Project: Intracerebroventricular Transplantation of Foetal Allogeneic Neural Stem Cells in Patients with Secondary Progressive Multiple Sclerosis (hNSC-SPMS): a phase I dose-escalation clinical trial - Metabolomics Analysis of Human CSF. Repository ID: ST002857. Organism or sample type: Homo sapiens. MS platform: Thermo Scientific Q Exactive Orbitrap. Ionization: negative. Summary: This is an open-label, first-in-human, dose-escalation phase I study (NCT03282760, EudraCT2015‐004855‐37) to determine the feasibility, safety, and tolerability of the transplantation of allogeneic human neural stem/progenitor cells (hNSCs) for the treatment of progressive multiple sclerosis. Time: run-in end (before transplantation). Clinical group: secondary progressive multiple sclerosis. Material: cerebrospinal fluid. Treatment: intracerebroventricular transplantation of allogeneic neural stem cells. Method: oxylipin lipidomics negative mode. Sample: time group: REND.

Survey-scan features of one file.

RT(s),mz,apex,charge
81,233.9466,3.0e4,-
81,239.1400,2.1e4,-
81,587.9786,2.2e4,-
81,584.1391,1.9e4,-
82,206.9723,3.8e4,-
82,744.1410,2.0e4,-
82,500.0903,1.9e4,-
82,140.0819,3.2e4,-
82,310.9312,2.6e4,-
82,315.0585,1.8e4,-
83,193.9261,1.1e5,-
83,153.1024,7.0e4,-
83,150.9819,3.6e4,-
83,202.9644,2.1e4,-
83,258.9160,2.0e4,-
84,140.0706,1.1e5,-
84,136.8934,3.8e4,-
84,207.1135,3.3e4,-
84,297.2437,2.2e4,-
84,231.9674,2.1e4,-
84,224.1403,1.9e4,-
84,205.0978,2.8e4,-
84,166.0865,2.7e4,-
84,274.1313,1.8e4,-
85,161.8932,4.3e4,-
85,144.9583,3.9e4,-
85,176.9978,1.9e4,-
85,237.0991,1.9e4,-
85,181.8968,3.4e4,-
85,257.9137,2.3e4,-
85,125.8913,1.9e4,-
85,179.9356,6.8e4,-
85,249.9782,2.8e4,-
85,170.0814,2.3e4,-
85,323.8846,2.2e4,-
85,197.1290,2.2e4,-
85,379.9064,2.1e4,-
85,156.9984,2.0e4,-
85,431.1236,1.9e4,-
86,155.0817,1.4e5,-
86,303.9889,4.2e4,-
86,585.9816,2.6e4,-
86,320.8865,2.0e4,-
86,146.9376,1.6e5,-
86,190.9278,1.3e5,-
86,146.0813,3.8e4,-
86,328.9040,3.2e4,-
86,139.0866,2.8e4,-
86,201.1128,2.3e4,-
86,246.1249,2.2e4,-
86,150.0119,2.1e4,-
86,286.9698,2.1e4,-
86,264.1354,1.9e4,-
86,237.1243,1.9e4,-
87,102.9475,5.6e4,-
87,307.8560,2.5e4,-
87,156.0768,2.1e4,-
87,196.9714,2.0e4,-
87,221.1292,2.0e4,-
87,152.8940,2.0e4,-
88,223.1085,2.3e4,-
88,266.1512,2.2e4,-
88,573.1095,1.8e4,-
89,132.0656,2.9e4,-
89,122.0599,2.7e4,-
89,347.9196,2.1e4,-
89,108.0442,6.6e4,-
89,301.9140,3.8e4,-
89,128.0705,3.0e4,-
89,551.1482,2.2e4,-
89,154.0864,5.5e4,-
89,355.9690,3.9e4,-
89,255.9528,3.5e4,-
90,213.0253,2.0e5,-
90,312.9509,1.5e5,-
90,311.9428,1.3e5,-
90,183.1132,5.5e4,-
90,300.9995,5.3e4,-
90,302.9957,4.9e4,-
90,403.9721,3.9e4,-
90,146.0238,3.4e4,-
90,291.8845,3.2e4,-
90,172.0971,2.7e4,-
90,155.9019,2.6e4,-
90,150.9878,2.3e4,-
90,267.0725,2.2e4,-
90,584.1386,1.9e4,-
90,411.9589,1.5e5,1
90,167.0193,1.2e5,-
90,329.9534,1.1e5,-
90,315.9488,8.0e4,-
90,357.9484,6.5e4,-
90,479.9701,4.0e4,-
90,248.1405,3.3e4,-
90,284.9555,3.3e4,-
90,328.9949,3.2e4,-
90,209.1291,2.9e4,-
90,214.0246,2.2e4,-
90,327.8619,1.9e4,-
91,283.9478,3.0e4,-
